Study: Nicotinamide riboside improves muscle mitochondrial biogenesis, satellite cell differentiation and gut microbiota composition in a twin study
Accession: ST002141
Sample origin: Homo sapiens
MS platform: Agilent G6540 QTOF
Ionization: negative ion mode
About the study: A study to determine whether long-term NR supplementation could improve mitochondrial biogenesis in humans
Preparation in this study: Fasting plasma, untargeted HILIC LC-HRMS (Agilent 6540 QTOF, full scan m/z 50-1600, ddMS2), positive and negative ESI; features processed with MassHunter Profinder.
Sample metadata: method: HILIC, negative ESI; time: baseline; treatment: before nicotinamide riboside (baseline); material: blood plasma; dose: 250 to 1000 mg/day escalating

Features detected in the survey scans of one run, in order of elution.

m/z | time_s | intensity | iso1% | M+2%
332.998 | 349 | 9.8e2 | - | -
506.994 | 349 | 9.6e2 | - | -
508.991 | 349 | 9.2e2 | - | -
386.992 | 349 | 8.7e2 | - | -
575.002 | 349 | 8.5e2 | - | -
256.986 | 350 | 9.4e2 | - | -
298.995 | 350 | 8.6e2 | - | -
280.985 | 350 | 9.5e2 | - | -
502.997 | 350 | 8.7e2 | - | -
382.995 | 350 | 8.5e2 | - | -
500.994 | 351 | 1.1e3 | - | -
342.987 | 351 | 8.1e2 | - | -
458.992 | 351 | 1.0e3 | - | -
486.998 | 351 | 8.8e2 | - | -
572.992 | 351 | 8.8e2 | - | -
336.992 | 351 | 8.5e2 | - | -
367.000 | 351 | 8.4e2 | - | -
564.998 | 352 | 8.8e2 | - | -
180.989 | 352 | 8.2e2 | - | -
405.005 | 352 | 8.0e2 | - | -
722.999 | 352 | 7.9e2 | - | -
386.997 | 353 | 9.6e2 | - | -
340.997 | 353 | 9.4e2 | - | -
556.998 | 353 | 8.7e2 | - | -
621.001 | 353 | 8.2e2 | - | -
540.993 | 353 | 8.2e2 | - | -
454.998 | 353 | 8.0e2 | - | -
396.992 | 353 | 1.1e3 | - | -
400.994 | 353 | 9.9e2 | - | -
614.996 | 353 | 8.6e2 | - | -
488.995 | 354 | 8.9e2 | - | -
448.993 | 354 | 8.7e2 | - | -
779.004 | 354 | 9.2e2 | - | -
418.989 | 354 | 8.3e2 | - | -
482.990 | 354 | 8.1e2 | - | -
328.992 | 354 | 7.9e2 | - | -
402.995 | 354 | 7.9e2 | - | -
432.989 | 354 | 7.9e2 | - | -
250.995 | 355 | 8.0e2 | - | -
623.000 | 356 | 9.8e2 | - | -
286.994 | 356 | 8.1e2 | - | -
408.995 | 356 | 1.2e3 | - | -
186.039 | 356 | 8.7e2 | - | -
384.993 | 356 | 8.4e2 | - | -
652.999 | 356 | 8.2e2 | - | -
386.989 | 356 | 7.9e2 | - | -
552.995 | 357 | 9.3e2 | - | -
520.994 | 357 | 9.2e2 | - | -
436.991 | 357 | 8.3e2 | - | -
714.999 | 357 | 9.1e2 | - | -
677.000 | 357 | 8.3e2 | - | -
545.001 | 358 | 9.7e2 | - | -
659.000 | 358 | 8.5e2 | - | -
1033.998 | 358 | 8.2e2 | - | -
472.996 | 358 | 8.2e2 | - | -
683.000 | 358 | 8.1e2 | - | -
356.997 | 359 | 1.2e3 | - | -
350.991 | 359 | 9.9e2 | - | -
701.006 | 359 | 8.1e2 | - | -
432.997 | 359 | 9.2e2 | - | -
316.989 | 359 | 8.3e2 | - | -
549.004 | 360 | 8.7e2 | - | -
296.997 | 360 | 8.5e2 | - | -
312.993 | 360 | 8.1e2 | - | -
344.989 | 361 | 9.8e2 | - | -
592.999 | 361 | 8.8e2 | - | -
412.994 | 362 | 8.2e2 | - | -
537.002 | 362 | 8.3e2 | - | -
510.999 | 363 | 1.0e3 | - | -
530.998 | 363 | 9.6e2 | - | -
394.992 | 363 | 9.1e2 | - | -
532.997 | 363 | 8.5e2 | - | -
450.995 | 364 | 9.5e2 | - | -
600.996 | 364 | 9.4e2 | - | -
410.993 | 364 | 9.4e2 | - | -
307.000 | 364 | 9.2e2 | - | -
636.998 | 364 | 8.5e2 | - | -
622.992 | 364 | 8.3e2 | - | -
462.995 | 364 | 8.1e2 | - | -
248.961 | 364 | 1.1e3 | - | -
565.006 | 364 | 9.4e2 | - | -
208.984 | 364 | 9.4e2 | - | -
192.991 | 364 | 8.9e2 | - | -
575.000 | 364 | 8.2e2 | - | -
479.001 | 364 | 8.1e2 | - | -
456.994 | 365 | 8.8e2 | - | -
236.981 | 365 | 8.4e2 | - | -
580.995 | 365 | 8.2e2 | - | -
455.003 | 365 | 8.0e2 | - | -
338.993 | 365 | 9.7e2 | - | -
540.992 | 365 | 9.2e2 | - | -
414.998 | 365 | 8.8e2 | - | -
366.988 | 365 | 8.4e2 | - | -
783.007 | 365 | 8.3e2 | - | -
336.993 | 366 | 8.9e2 | - | -
391.001 | 367 | 1.0e3 | - | -
473.002 | 367 | 9.7e2 | - | -
516.998 | 367 | 9.2e2 | - | -
614.992 | 367 | 8.5e2 | - | -
134.865 | 367 | 8.1e2 | - | -
749.013 | 367 | 8.1e2 | - | -
747.000 | 367 | 8.0e2 | - | -
552.998 | 368 | 8.2e2 | - | -
430.994 | 368 | 7.9e2 | - | -
420.998 | 368 | 9.8e2 | - | -
629.002 | 368 | 8.6e2 | - | -
654.996 | 370 | 7.9e2 | - | -
576.998 | 370 | 8.5e2 | - | -
618.997 | 370 | 8.3e2 | - | -
383.001 | 370 | 8.1e2 | - | -
686.996 | 370 | 7.9e2 | - | -
566.998 | 371 | 8.6e2 | - | -
341.003 | 372 | 1.0e3 | - | -
350.993 | 372 | 9.4e2 | - | -
458.994 | 372 | 8.8e2 | - | -
442.990 | 372 | 8.5e2 | - | -
386.992 | 372 | 7.9e2 | - | -
299.919 | 373 | 8.6e2 | - | -
478.996 | 374 | 8.2e2 | - | -
829.011 | 374 | 8.2e2 | - | -
484.988 | 375 | 1.0e3 | - | -
338.994 | 375 | 9.5e2 | - | -
376.992 | 375 | 8.5e2 | - | -
426.990 | 375 | 8.4e2 | - | -
356.996 | 375 | 1.3e3 | - | -
523.000 | 375 | 1.1e3 | - | -
344.988 | 375 | 1.1e3 | - | -
488.994 | 375 | 9.1e2 | - | -
434.997 | 375 | 9.1e2 | - | -
286.991 | 375 | 8.2e2 | - | -
464.998 | 375 | 7.9e2 | - | -
412.996 | 375 | 7.9e2 | - | -
438.999 | 376 | 1.2e3 | - | -
300.993 | 376 | 1.1e3 | - | -
400.994 | 376 | 1.1e3 | - | -
440.994 | 376 | 1.1e3 | - | -
418.995 | 376 | 9.9e2 | - | -
324.993 | 376 | 9.4e2 | - | -
580.997 | 376 | 9.2e2 | - | -
524.997 | 376 | 8.9e2 | - | -
502.994 | 376 | 8.8e2 | - | -
564.997 | 376 | 8.7e2 | - | -
281.036 | 376 | 8.6e2 | - | -
127.051 | 376 | 8.6e2 | - | -
601.008 | 376 | 8.5e2 | - | -
569.002 | 376 | 8.4e2 | - | -
364.991 | 376 | 8.2e2 | - | -
466.995 | 376 | 8.1e2 | - | -
318.984 | 376 | 1.1e3 | - | -
605.002 | 376 | 1.0e3 | - | -
381.101 | 376 | 1.0e3 | - | -
416.997 | 376 | 9.8e2 | - | -
331.994 | 376 | 9.4e2 | - | -
558.998 | 376 | 9.4e2 | - | -
274.995 | 376 | 7.9e2 | - | -
284.998 | 376 | 7.9e2 | - | -
339.000 | 377 | 1.0e3 | - | -
318.990 | 377 | 9.7e2 | - | -
396.994 | 377 | 9.6e2 | - | -
642.991 | 377 | 9.3e2 | - | -
500.994 | 377 | 8.4e2 | - | -
394.987 | 377 | 8.3e2 | - | -
548.998 | 377 | 8.2e2 | - | -
633.000 | 377 | 8.1e2 | - | -
350.991 | 378 | 9.6e2 | - | -
531.000 | 378 | 8.8e2 | - | -
480.992 | 378 | 8.7e2 | - | -
518.997 | 378 | 8.6e2 | - | -
560.996 | 378 | 8.3e2 | - | -
368.995 | 378 | 1.1e3 | - | -
388.997 | 378 | 9.9e2 | - | -
623.001 | 378 | 9.8e2 | - | -
444.992 | 378 | 9.0e2 | - | -
455.004 | 378 | 8.6e2 | - | -
617.000 | 378 | 8.3e2 | - | -
350.997 | 378 | 8.2e2 | - | -
612.995 | 378 | 8.1e2 | - | -
320.995 | 378 | 7.9e2 | - | -
104.035 | 379 | 1.2e3 | - | -
538.997 | 379 | 8.6e2 | - | -
546.995 | 379 | 8.0e2 | - | -
244.985 | 379 | 1.2e3 | - | -
484.993 | 379 | 8.7e2 | - | -
624.998 | 379 | 8.3e2 | - | -
132.868 | 379 | 8.0e2 | - | -
506.993 | 380 | 8.5e2 | - | -
725.003 | 380 | 8.0e2 | - | -
390.997 | 381 | 9.3e2 | - | -
292.987 | 381 | 8.4e2 | - | -
532.996 | 381 | 8.4e2 | - | -
406.992 | 381 | 8.5e2 | - | -
435.001 | 381 | 8.1e2 | - | -
376.988 | 382 | 1.2e3 | - | -
490.997 | 382 | 9.7e2 | - | -
398.997 | 382 | 8.7e2 | - | -
346.996 | 383 | 9.2e2 | - | -
430.995 | 383 | 8.6e2 | - | -
536.995 | 383 | 8.6e2 | - | -
340.998 | 383 | 8.4e2 | - | -
517.003 | 383 | 8.1e2 | - | -
378.996 | 383 | 9.5e2 | - | -
400.988 | 383 | 9.1e2 | - | -
1080.993 | 383 | 8.1e2 | - | -
1033.996 | 384 | 1.2e3 | - | -
680.994 | 384 | 8.3e2 | - | -
604.996 | 384 | 8.0e2 | - | -
488.990 | 384 | 7.9e2 | - | -
187.942 | 384 | 1.2e3 | - | -
1382.025 | 384 | 9.8e2 | 129 | 74
332.997 | 384 | 9.6e2 | - | -
687.004 | 384 | 8.9e2 | - | -
218.989 | 385 | 1.2e3 | - | -
420.993 | 385 | 9.0e2 | - | -
384.994 | 386 | 9.8e2 | - | -
1057.997 | 386 | 9.1e2 | - | -
250.997 | 386 | 8.7e2 | - | -
186.104 | 386 | 8.5e2 | - | -
291.084 | 386 | 8.4e2 | - | -
302.993 | 386 | 8.4e2 | - | -
408.998 | 386 | 8.2e2 | - | -
528.996 | 387 | 8.9e2 | - | -
514.998 | 387 | 8.5e2 | - | -
576.992 | 387 | 7.9e2 | - | -
711.988 | 387 | 1.1e3 | - | -
596.999 | 387 | 8.0e2 | - | -
524.994 | 388 | 8.3e2 | - | -
582.996 | 388 | 8.3e2 | - | -
627.003 | 388 | 8.0e2 | - | -
711.004 | 389 | 9.1e2 | - | -
379.002 | 389 | 8.3e2 | - | -
230.987 | 389 | 8.2e2 | - | -
408.993 | 389 | 1.0e3 | - | -
734.983 | 389 | 8.7e2 | - | -
314.991 | 390 | 1.1e3 | - | -
118.993 | 390 | 1.1e3 | - | -
146.046 | 390 | 1.0e3 | - | -
710.993 | 390 | 9.4e2 | - | -
486.994 | 390 | 9.0e2 | - | -
552.998 | 390 | 8.6e2 | - | -
394.986 | 390 | 8.2e2 | - | -
422.995 | 390 | 8.0e2 | - | -
595.000 | 390 | 8.7e2 | - | -
544.995 | 390 | 8.7e2 | - | -
424.983 | 390 | 8.7e2 | - | -
394.990 | 390 | 7.9e2 | - | -
276.993 | 391 | 1.1e3 | - | -
284.995 | 391 | 9.7e2 | - | -
436.996 | 391 | 9.1e2 | - | -
572.995 | 391 | 9.0e2 | - | -
188.982 | 391 | 8.1e2 | - | -
396.991 | 392 | 1.1e3 | - | -
458.994 | 392 | 9.0e2 | - | -
352.990 | 392 | 8.5e2 | - | -
404.998 | 392 | 8.2e2 | - | -
505.001 | 393 | 1.0e3 | - | -
636.995 | 393 | 9.1e2 | - | -
432.994 | 393 | 9.1e2 | - | -
302.987 | 393 | 8.2e2 | - | -
478.993 | 393 | 7.9e2 | - | -
596.996 | 393 | 7.9e2 | - | -
452.999 | 393 | 7.9e2 | - | -
589.004 | 394 | 8.0e2 | - | -
450.995 | 394 | 1.1e3 | - | -
448.997 | 394 | 9.5e2 | - | -
516.996 | 395 | 9.2e2 | - | -
548.998 | 395 | 8.9e2 | - | -
576.996 | 395 | 8.5e2 | - | -
474.992 | 395 | 8.0e2 | - | -
268.986 | 396 | 1.1e3 | - | -
350.991 | 396 | 1.0e3 | - | -
488.994 | 396 | 8.5e2 | - | -
674.991 | 396 | 8.0e2 | - | -
452.999 | 397 | 9.3e2 | - | -
472.993 | 397 | 9.5e2 | - | -
318.986 | 397 | 9.0e2 | - | -
530.997 | 397 | 8.4e2 | - | -
296.997 | 398 | 1.0e3 | - | -
250.996 | 398 | 8.8e2 | - | -
424.983 | 398 | 9.4e2 | - | -
484.997 | 398 | 8.8e2 | - | -
718.999 | 398 | 8.5e2 | - | -
398.992 | 398 | 8.3e2 | - | -
370.997 | 398 | 7.9e2 | - | -
604.999 | 399 | 9.9e2 | - | -
300.993 | 399 | 8.7e2 | - | -
546.997 | 399 | 8.6e2 | - | -
606.996 | 399 | 8.5e2 | - | -
294.984 | 399 | 8.4e2 | - | -
778.997 | 399 | 8.0e2 | - | -
320.998 | 400 | 8.6e2 | - | -
286.994 | 400 | 8.3e2 | - | -
470.994 | 400 | 8.0e2 | - | -
356.993 | 400 | 1.1e3 | - | -
348.993 | 400 | 9.5e2 | - | -
623.001 | 400 | 9.1e2 | - | -
372.997 | 401 | 7.9e2 | - | -
374.989 | 401 | 1.1e3 | - | -
506.998 | 401 | 8.5e2 | - | -
274.992 | 402 | 8.5e2 | - | -
695.006 | 402 | 7.9e2 | - | -
215.068 | 403 | 8.9e2 | - | -
422.996 | 403 | 8.8e2 | - | -
318.990 | 403 | 1.2e3 | - | -
482.996 | 403 | 1.1e3 | - | -
517.000 | 404 | 9.9e2 | - | -
611.001 | 404 | 9.8e2 | - | -
400.995 | 404 | 9.1e2 | - | -
584.997 | 404 | 8.2e2 | - | -
487.002 | 404 | 8.1e2 | - | -
376.991 | 405 | 1.0e3 | - | -
350.994 | 405 | 9.3e2 | - | -
346.994 | 405 | 8.3e2 | - | -
322.992 | 405 | 9.5e2 | - | -
336.988 | 405 | 9.0e2 | - | -
472.995 | 405 | 8.1e2 | - | -
352.993 | 405 | 7.9e2 | - | -
394.993 | 406 | 1.0e3 | - | -
314.991 | 406 | 9.8e2 | - | -
616.999 | 406 | 8.7e2 | - | -
418.989 | 406 | 8.6e2 | - | -
556.996 | 406 | 8.5e2 | - | -
398.999 | 406 | 8.4e2 | - | -
659.001 | 406 | 8.0e2 | - | -
406.994 | 406 | 9.0e2 | - | -
540.992 | 406 | 8.5e2 | - | -
490.996 | 407 | 9.1e2 | - | -
454.995 | 407 | 8.8e2 | - | -
713.009 | 407 | 8.5e2 | - | -
424.991 | 407 | 8.5e2 | - | -
392.992 | 407 | 8.3e2 | - | -
621.000 | 407 | 8.1e2 | - | -
355.001 | 408 | 8.2e2 | - | -
356.996 | 408 | 1.1e3 | - | -
262.995 | 408 | 1.1e3 | - | -
344.994 | 408 | 9.4e2 | - | -
568.997 | 408 | 9.0e2 | - | -
340.998 | 409 | 8.1e2 | - | -
468.996 | 409 | 1.0e3 | - | -
390.998 | 409 | 9.3e2 | - | -
338.990 | 409 | 9.3e2 | - | -
523.000 | 409 | 9.0e2 | - | -
500.995 | 409 | 8.8e2 | - | -
368.996 | 409 | 8.8e2 | - | -
496.999 | 409 | 8.6e2 | - | -
426.989 | 409 | 8.0e2 | - | -
561.004 | 409 | 7.9e2 | - | -
384.994 | 411 | 9.8e2 | - | -
617.002 | 411 | 8.1e2 | - | -
296.998 | 411 | 7.9e2 | - | -
466.999 | 411 | 1.2e3 | - | -
268.987 | 411 | 1.2e3 | - | -
472.999 | 412 | 8.9e2 | - | -
493.000 | 412 | 8.2e2 | - | -
502.998 | 412 | 1.1e3 | - | -
537.003 | 412 | 7.9e2 | - | -
454.997 | 413 | 8.5e2 | - | -
438.998 | 414 | 8.1e2 | - | -
418.994 | 414 | 1.0e3 | - | -
622.991 | 414 | 9.1e2 | - | -
548.993 | 414 | 7.9e2 | - | -
432.996 | 415 | 9.9e2 | - | -
512.998 | 415 | 9.2e2 | - | -
663.002 | 416 | 8.4e2 | - | -
681.000 | 416 | 8.1e2 | - | -
422.997 | 416 | 8.6e2 | - | -
434.995 | 417 | 1.1e3 | - | -
462.996 | 417 | 8.4e2 | - | -
298.995 | 417 | 8.4e2 | - | -
516.996 | 418 | 8.5e2 | - | -
484.998 | 418 | 8.4e2 | - | -
1033.991 | 419 | 9.6e2 | - | -
391.001 | 419 | 1.1e3 | - | -
470.992 | 419 | 1.0e3 | - | -
400.993 | 419 | 8.7e2 | - | -
613.000 | 419 | 8.7e2 | - | -
430.994 | 419 | 7.9e2 | - | -
505.007 | 420 | 8.3e2 | - | -
346.997 | 420 | 8.2e2 | - | -
531.002 | 420 | 8.0e2 | - | -
318.985 | 420 | 1.2e3 | - | -
338.996 | 420 | 1.1e3 | - | -
364.998 | 420 | 8.2e2 | - | -
386.990 | 420 | 8.1e2 | - | -
813.002 | 421 | 8.2e2 | - | -
376.987 | 422 | 9.8e2 | - | -
598.996 | 422 | 8.5e2 | - | -
692.996 | 422 | 8.2e2 | - | -
465.003 | 422 | 8.0e2 | - | -
350.993 | 423 | 1.0e3 | - | -
488.996 | 423 | 9.1e2 | - | -
226.995 | 423 | 8.7e2 | - | -
416.998 | 423 | 9.1e2 | - | -
314.988 | 424 | 8.8e2 | - | -
429.001 | 424 | 8.6e2 | - | -
460.997 | 424 | 8.3e2 | - | -
468.996 | 424 | 8.2e2 | - | -
356.994 | 425 | 1.2e3 | - | -
358.998 | 425 | 1.1e3 | - | -
218.988 | 425 | 1.1e3 | - | -
523.000 | 425 | 9.5e2 | - | -
